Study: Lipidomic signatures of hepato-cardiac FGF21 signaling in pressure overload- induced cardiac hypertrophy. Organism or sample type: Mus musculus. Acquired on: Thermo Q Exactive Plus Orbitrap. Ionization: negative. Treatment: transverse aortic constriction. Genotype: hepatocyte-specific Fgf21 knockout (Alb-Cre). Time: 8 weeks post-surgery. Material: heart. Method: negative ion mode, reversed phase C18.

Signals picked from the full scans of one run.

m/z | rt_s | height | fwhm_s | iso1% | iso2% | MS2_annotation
242.9057 | 557 | 5.1e5 | 12 | - | - |
864.6138 | 558 | 9.4e5 | 10 | 46 | - |
804.5565 | 559 | 1.9e6 | 11 | 47 | 13 |
162.8923 | 560 | 7.9e5 | 22 | - | - |
243.8993 | 560 | 6.7e5 | 8 | - | - |
906.6247 | 561 | 5.5e5 | 8 | 54 | 17 |
788.5823 | 562 | 2.2e6 | 10 | 49 | 12 |
880.6085 | 565 | 3.7e6 | 11 | 50 | 15 |
818.5926 | 565 | 1.1e6 | 19 | 50 | 13 |
815.6294 | 569 | 4.8e5 | 13 | 48 | 21 | SM 39:2;O2, C44H87N2O6P [M+HCOO]-
742.5405 | 571 | 2.7e7 | 12 | 47 | 11 |
856.6081 | 571 | 3.3e6 | 13 | 47 | - | PC 38:3, C46H86NO8P [M+HCOO]-
842.4652 | 571 | 1.4e6 | 10 | 57 | 17 |
764.5823 | 572 | 7.3e5 | 18 | 41 | 10 | C41H83NO9P-
890.4652 | 572 | 5.5e5 | 9 | 77 | - |
581.5269 | 572 | 4.0e5 | 25 | 38 | - |
949.4260 | 573 | 1.2e6 | 9 | - | - |
750.5446 | 574 | 1.3e6 | 10 | 57 | 15 |
946.4263 | 574 | 8.0e5 | 11 | 59 | 70 |
774.5452 | 575 | 1.1e8 | 9 | 50 | 13 |
874.4702 | 575 | 7.3e6 | 9 | 61 | 18 |
952.4257 | 575 | 1.7e6 | 9 | 50 | 45 |
950.4257 | 575 | 1.4e6 | 9 | 80 | - |
768.5566 | 575 | 1.0e6 | 11 | 48 | 15 | PE 38:3, C43H80NO8P [M-H]-
162.8921 | 575 | 5.5e5 | 5 | - | - |
180.8584 | 575 | 4.4e5 | 22 | - | - |
745.6110 | 575 | 8.1e5 | 18 | 45 | 14 |
872.4761 | 575 | 4.9e5 | 7 | 47 | - |
710.5040 | 576 | 5.8e5 | 9 | 36 | 12 |
596.5263 | 577 | 1.1e7 | 9 | 38 | 8 |
613.5163 | 577 | 1.1e6 | 9 | 39 | 11 |
800.5607 | 579 | 2.3e6 | 10 | 52 | 15 |
923.4744 | 579 | 6.7e5 | 15 | 46 | - |
158.9743 | 581 | 2.0e6 | 354 | - | - |
804.5562 | 583 | 8.4e6 | 9 | 51 | 14 | PE 41:6, C46H80NO8P [M-H]-
868.6089 | 587 | 1.3e6 | 13 | 53 | 14 | PC 39:4, C47H86NO8P [M+HCOO]-
790.5982 | 587 | 7.6e5 | 20 | 50 | 13 |
156.8937 | 593 | 5.3e5 | 69 | - | - |
242.9058 | 595 | 7.8e5 | 39 | - | - |
199.8503 | 597 | 5.9e5 | 36 | - | - |
200.8581 | 598 | 1.8e6 | 41 | - | - |
243.8994 | 598 | 1.6e6 | 20 | - | - |
246.8238 | 598 | 9.7e5 | 41 | - | - |
245.8947 | 598 | 6.9e5 | 19 | - | - |
244.8972 | 598 | 1.2e6 | 21 | - | - |
244.8230 | 598 | 6.5e5 | 40 | - | - |
190.8874 | 598 | 6.4e5 | 98 | - | - |
198.9035 | 600 | 4.6e5 | 21 | - | - |
776.5616 | 601 | 3.7e6 | 11 | 50 | 12 | C45H80NO7P [M-H]-
336.8564 | 601 | 5.7e5 | 40 | - | - |
334.8557 | 601 | 4.0e5 | 40 | - | - |
780.5561 | 603 | 5.0e5 | 12 | - | - |
243.8241 | 605 | 6.9e5 | 41 | - | - |
245.8243 | 605 | 4.1e5 | 40 | - | - |
201.8582 | 607 | 4.1e5 | 41 | - | - |
792.5565 | 608 | 1.2e7 | 11 | 50 | 13 | PE 40:5, C45H80NO8P [M-H]-
240.8251 | 610 | 6.2e5 | 42 | - | - |
700.5298 | 611 | 2.4e6 | 12 | 40 | 10 | C39H76NO7P [M-H]-
768.5561 | 612 | 3.1e6 | 11 | 49 | 12 |
844.6090 | 614 | 1.3e6 | 13 | 54 | 17 | PC 37:2, C45H86NO8P [M+HCOO]-
750.5457 | 621 | 1.4e7 | 11 | 47 | 12 | C43H78NO7P [M-H]-
882.6244 | 621 | 9.9e5 | 11 | 54 | 18 |
204.9396 | 622 | 5.3e5 | 47 | - | - |
906.6245 | 625 | 1.1e6 | 13 | 57 | 18 | PC 42:6, C50H88NO8P [M+HCOO]-
776.5613 | 626 | 8.5e6 | 12 | 47 | 12 | C45H80NO7P [M-H]-
780.5559 | 626 | 1.9e6 | 11 | 50 | 14 |
829.6453 | 626 | 5.2e5 | 14 | 52 | 16 |
803.6299 | 627 | 1.4e7 | 13 | 51 | 13 | SM 38:1;O2, C43H87N2O6P [M+HCOO]-
859.5886 | 632 | 7.1e5 | 41 | 61 | 20 |
156.8936 | 632 | 5.3e5 | 17 | - | - |
816.6136 | 633 | 4.3e5 | 17 | 49 | 13 |
808.5994 | 637 | 4.9e5 | 14 | 21 | - |
790.5408 | 637 | 7.0e5 | 3 | 49 | - |
806.5931 | 640 | 4.3e6 | 14 | 48 | - |
246.8238 | 640 | 4.5e5 | 14 | - | - |
244.8971 | 640 | 4.4e5 | 10 | - | - |
200.8581 | 641 | 1.0e6 | 14 | - | - |
243.8993 | 641 | 9.7e5 | 10 | - | - |
818.5720 | 641 | 5.1e5 | 12 | 53 | - |
162.8923 | 642 | 9.1e5 | 215 | - | - |
726.5456 | 651 | 8.8e6 | 11 | 44 | 11 | C41H78NO7P [M-H]-
855.6606 | 651 | 2.2e6 | 12 | 55 | 16 | SM 42:3;O2, C47H91N2O6P [M+HCOO]-
752.5609 | 651 | 6.0e5 | 14 | 51 | 13 |
204.9396 | 651 | 5.3e5 | 72 | - | - |
832.6089 | 655 | 2.0e7 | 21 | 50 | 14 |
756.5558 | 655 | 4.8e5 | 12 | 46 | - |
829.6457 | 656 | 2.7e6 | 14 | 51 | 14 | SM 40:2;O2, C45H89N2O6P [M+HCOO]-
778.5769 | 658 | 6.8e5 | 12 | 53 | 13 |
835.6177 | 658 | 5.4e5 | 21 | 18 | - |
788.5612 | 660 | 7.7e5 | 12 | 52 | 12 | C46H80NO7P [M-H]-
794.5719 | 666 | 1.4e6 | 11 | 51 | 13 | PE 40:4, C45H82NO8P [M-H]-
610.5422 | 668 | 8.5e5 | 9 | 38 | 9 |
818.5721 | 670 | 2.1e6 | 11 | 48 | 12 | PE 42:6, C47H82NO8P [M-H]-
728.5615 | 681 | 7.6e5 | 14 | 46 | 13 |
718.5406 | 683 | 1.2e6 | 12 | 43 | 12 | PE 34:0, C39H78NO8P [M-H]-
858.6244 | 686 | 1.6e6 | 19 | 49 | 15 | PC 38:2, C46H88NO8P [M+HCOO]-
776.5613 | 692 | 9.6e5 | 15 | 53 | 14 | C45H79NO7P-
817.6456 | 694 | 8.2e5 | 14 | - | - | SM 39:1;O2, C44H89N2O6P [M+HCOO]-
156.8937 | 694 | 5.5e5 | 72 | - | - |
818.6489 | 696 | 4.1e5 | 14 | - | - |
636.5582 | 699 | 7.1e5 | 10 | 41 | 11 |
744.5565 | 705 | 5.3e6 | 13 | 42 | 10 |
199.8503 | 706 | 6.6e5 | 42 | - | - |
156.8937 | 708 | 5.3e5 | 17 | - | - |
199.8503 | 718 | 6.0e5 | 19 | - | - |
843.6609 | 719 | 5.7e5 | 15 | 55 | - | SM 41:2;O2, C46H91N2O6P [M+HCOO]-
817.6456 | 723 | 4.4e6 | 15 | - | - |
794.5718 | 723 | 5.9e5 | 13 | 53 | 14 |
818.6489 | 725 | 2.2e6 | 16 | 25 | - |
770.5717 | 729 | 5.6e5 | 15 | - | - | C43H82NO8P [M-H]-
204.9396 | 729 | 5.0e5 | 36 | - | - |
164.8944 | 732 | 4.1e5 | 181 | - | - |
190.8874 | 737 | 6.8e5 | 163 | - | - |
161.8845 | 743 | 4.4e5 | 214 | - | - |
187.8878 | 744 | 4.6e5 | 68 | - | - |
242.9058 | 744 | 1.0e6 | 115 | - | - |
244.8230 | 744 | 7.4e5 | 118 | - | - |
159.8927 | 744 | 6.1e5 | 97 | - | - |
156.8937 | 745 | 5.8e5 | 31 | - | - |
336.8564 | 745 | 5.5e5 | 116 | - | - |
184.8888 | 745 | 4.3e5 | 213 | - | - |
188.8867 | 750 | 4.6e5 | 212 | - | - |
333.8568 | 750 | 4.0e5 | 114 | - | - |
240.8251 | 751 | 6.5e5 | 118 | - | - |
242.8234 | 751 | 4.3e5 | 117 | - | - |
246.8237 | 752 | 1.1e6 | 119 | - | - |
243.8241 | 755 | 8.0e5 | 116 | - | - |
778.5767 | 755 | 9.5e5 | 14 | 49 | 12 |
828.5926 | 755 | 8.4e5 | 14 | 55 | 19 |
846.6240 | 756 | 4.9e5 | 30 | 49 | 18 | PC 37:1, C45H88NO8P [M+HCOO]-
802.5771 | 757 | 1.2e7 | 13 | 53 | 14 | C47H82NO7P [M-H]-
843.6608 | 758 | 9.7e5 | 18 | 52 | 17 | SM 41:2;O2, C46H91N2O6P [M+HCOO]-
201.8582 | 763 | 4.7e5 | 116 | - | - |
160.8915 | 767 | 6.5e5 | 221 | - | - |
200.8581 | 771 | 2.0e6 | 118 | - | - |
245.8243 | 771 | 4.4e5 | 114 | - | - |
156.8937 | 772 | 5.6e5 | 28 | - | - |
159.8927 | 772 | 5.9e5 | 37 | - | - |
199.8502 | 773 | 7.2e5 | 46 | - | - |
244.8971 | 780 | 4.1e6 | 17 | - | - |
217.8777 | 780 | 5.4e5 | 26 | - | - |
198.9035 | 780 | 1.5e6 | 20 | - | - |
243.8994 | 782 | 8.0e6 | 15 | - | - |
702.5454 | 782 | 1.1e6 | 7 | 40 | 11 |
245.8947 | 783 | 3.0e6 | 13 | - | - |
247.8922 | 783 | 4.7e5 | 12 | - | - |
780.5926 | 784 | 7.0e5 | 5 | 40 | 14 |
728.5613 | 787 | 4.0e6 | 5 | 43 | 10 |
650.5739 | 788 | 8.7e5 | 4 | 38 | - |
758.5716 | 788 | 4.9e5 | 7 | 36 | - | PE 37:1, C42H82NO8P [M-H]-
778.5766 | 790 | 7.3e6 | 5 | 48 | 13 | C45H82NO7P [M-H]-
874.6663 | 790 | 1.1e6 | 5 | 56 | 17 |
609.5580 | 790 | 6.1e5 | 13 | 38 | - |
581.5270 | 790 | 4.9e5 | 13 | 33 | - |
847.6475 | 790 | 4.5e5 | 4 | - | - |
857.6762 | 791 | 3.9e7 | 4 | 55 | 15 | SM 42:2;O2, C47H93N2O6P [M+HCOO]-
797.6573 | 791 | 5.3e5 | 4 | 61 | - |
971.6535 | 791 | 4.8e5 | 5 | 58 | 24 |
831.6611 | 792 | 6.3e7 | 6 | 51 | 15 |
804.5923 | 792 | 3.3e6 | 5 | 55 | 16 |
762.6012 | 792 | 1.7e6 | 7 | 47 | 13 |
745.6111 | 792 | 1.6e6 | 7 | 44 | 25 |
859.5882 | 792 | 1.3e6 | 9 | 75 | 21 |
729.6162 | 792 | 1.2e6 | 8 | 42 | 13 |
843.5934 | 792 | 7.6e5 | 14 | 55 | 25 |
725.6423 | 792 | 7.2e5 | 7 | 34 | - |
742.6323 | 792 | 6.0e5 | 7 | 40 | - |
771.6283 | 792 | 5.8e5 | 5 | 42 | - |
1027.8672 | 792 | 4.5e5 | 7 | 68 | 25 |
1044.8575 | 792 | 4.2e5 | 13 | 68 | 23 |
839.6198 | 792 | 4.2e5 | 7 | 52 | 14 |
848.6505 | 793 | 1.8e6 | 6 | 47 | 14 |
771.6414 | 793 | 9.1e5 | 5 | 40 | 21 |
821.6321 | 793 | 7.2e5 | 6 | 48 | 34 |
945.6379 | 793 | 5.7e5 | 7 | 65 | - |
158.0811 | 794 | 7.2e5 | 23 | - | - |
834.6246 | 795 | 9.7e5 | 7 | 65 | 17 |
730.5767 | 795 | 7.5e5 | 6 | 49 | - |
860.6397 | 797 | 4.2e6 | 8 | 54 | 14 |
754.5768 | 797 | 6.8e6 | 4 | 46 | 11 | C43H81NO7P-
780.5924 | 797 | 2.2e6 | 5 | 48 | 13 |
806.6084 | 798 | 6.7e5 | 4 | 44 | 12 |
846.6027 | 800 | 4.2e5 | 4 | 56 | 21 |
638.5740 | 803 | 9.1e6 | 4 | 44 | 8 |
655.5641 | 803 | 2.6e6 | 4 | 41 | - |
746.5720 | 803 | 7.8e5 | 5 | 50 | - |
752.5510 | 803 | 5.1e5 | 4 | 41 | - |
756.5926 | 804 | 1.1e6 | 4 | 51 | 10 |
772.5875 | 805 | 5.0e6 | 5 | 48 | 11 | PE 38:1, C43H84NO8P [M-H]-
854.6742 | 805 | 1.0e6 | 5 | 54 | - |
828.6587 | 806 | 3.0e6 | 5 | 46 | 13 |
845.6485 | 806 | 1.0e6 | 4 | 49 | - |
942.6360 | 806 | 4.2e5 | 4 | 67 | - |
690.6053 | 807 | 3.7e6 | 3 | 44 | 11 |
707.5953 | 807 | 1.2e6 | 4 | 41 | - |
860.6970 | 807 | 6.2e5 | 5 | 21 | - |
664.5898 | 809 | 6.7e6 | 3 | 41 | 11 |
681.5797 | 809 | 2.1e6 | 3 | 44 | - |
833.6773 | 809 | 1.3e6 | 5 | 51 | 15 |
886.6560 | 809 | 5.2e5 | 5 | 42 | 17 | C48H92NO8P [M+HCOO]-
